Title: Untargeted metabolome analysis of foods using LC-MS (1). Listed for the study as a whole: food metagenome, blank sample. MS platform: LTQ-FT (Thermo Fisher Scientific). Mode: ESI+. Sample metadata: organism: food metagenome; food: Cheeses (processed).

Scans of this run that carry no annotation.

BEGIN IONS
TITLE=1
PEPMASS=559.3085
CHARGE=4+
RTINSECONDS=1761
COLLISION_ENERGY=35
431.817 71
472.112 30
507.137 36
526.677 190
549.973 65
551.006 78
583.072 393
620.787 407
647.154 34
652.839 27
658.772 274
695.781 36
701.821 999
1920.717 28
END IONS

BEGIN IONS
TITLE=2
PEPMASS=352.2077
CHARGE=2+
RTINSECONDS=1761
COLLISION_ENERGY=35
173.040 162
174.101 11
201.065 285
202.105 18
302.062 11
343.403 653
344.321 12
344.961 13
402.413 20
458.317 15
503.396 999
504.357 206
571.428 44
572.334 17
END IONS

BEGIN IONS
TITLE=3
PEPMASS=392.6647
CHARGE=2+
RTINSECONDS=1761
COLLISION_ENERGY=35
334.718 32
343.735 999
369.765 15
383.728 23
417.322 25
546.443 33
653.190 14
END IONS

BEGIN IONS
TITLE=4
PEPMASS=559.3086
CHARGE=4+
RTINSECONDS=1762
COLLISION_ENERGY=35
432.007 56
489.304 25
494.392 24
506.957 31
526.761 165
550.081 84
551.183 71
583.093 457
620.706 353
658.756 316
695.783 50
701.844 999
1939.578 148
1992.768 94
END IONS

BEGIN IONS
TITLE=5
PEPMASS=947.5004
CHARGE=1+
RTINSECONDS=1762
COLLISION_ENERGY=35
456.200 69
474.139 999
548.310 35
691.617 42
736.726 40
785.036 101
785.715 69
812.339 60
813.567 32
848.500 134
849.503 144
913.323 53
928.927 154
937.623 119
END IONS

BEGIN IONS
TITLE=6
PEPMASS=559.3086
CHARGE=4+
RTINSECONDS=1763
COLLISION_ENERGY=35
431.842 56
489.320 32
526.523 172
549.939 68
550.846 68
582.994 483
620.703 361
658.667 310
695.693 47
701.723 999
1894.495 48
1935.499 49
1943.885 55
1999.499 245
END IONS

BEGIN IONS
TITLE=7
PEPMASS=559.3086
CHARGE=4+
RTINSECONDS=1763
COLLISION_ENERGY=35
431.832 68
507.108 49
526.740 213
550.066 101
551.042 155
583.115 559
620.788 553
621.632 34
658.838 414
695.984 58
701.436 395
702.042 999
1961.633 52
1993.092 45
END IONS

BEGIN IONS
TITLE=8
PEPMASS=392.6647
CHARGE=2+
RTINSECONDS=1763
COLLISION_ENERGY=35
305.302 501
307.832 82
334.661 144
335.562 115
343.794 999
373.441 75
374.553 73
380.632 110
383.341 98
443.258 274
444.127 120
499.528 219
515.882 76
668.351 74
END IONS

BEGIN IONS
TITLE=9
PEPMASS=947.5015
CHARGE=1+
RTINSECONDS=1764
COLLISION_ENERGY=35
342.283 26
474.276 999
506.139 21
718.610 19
727.385 33
784.618 23
785.464 44
815.547 28
816.386 31
831.888 31
848.176 48
849.662 74
911.444 24
930.532 20
END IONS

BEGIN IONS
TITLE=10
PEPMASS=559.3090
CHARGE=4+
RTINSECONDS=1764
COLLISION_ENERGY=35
431.789 60
507.028 44
526.630 124
549.891 55
550.837 80
583.042 305
620.682 381
658.708 245
696.230 42
701.724 999
1943.521 62
1976.157 113
1993.843 41
1996.543 40
END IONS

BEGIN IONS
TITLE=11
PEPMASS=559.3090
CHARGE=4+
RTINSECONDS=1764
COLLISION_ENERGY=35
431.929 77
526.565 173
549.978 65
583.026 347
620.775 362
658.857 235
696.453 42
701.826 999
1927.882 34
1948.361 30
1967.853 77
1980.390 85
1985.026 29
1996.020 84
END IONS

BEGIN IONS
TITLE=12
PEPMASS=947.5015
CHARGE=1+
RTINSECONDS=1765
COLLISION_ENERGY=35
455.876 25
474.322 999
475.288 185
511.531 69
634.271 28
646.184 25
657.093 44
690.542 25
745.252 25
850.586 79
883.329 37
894.444 43
930.463 45
931.260 31
END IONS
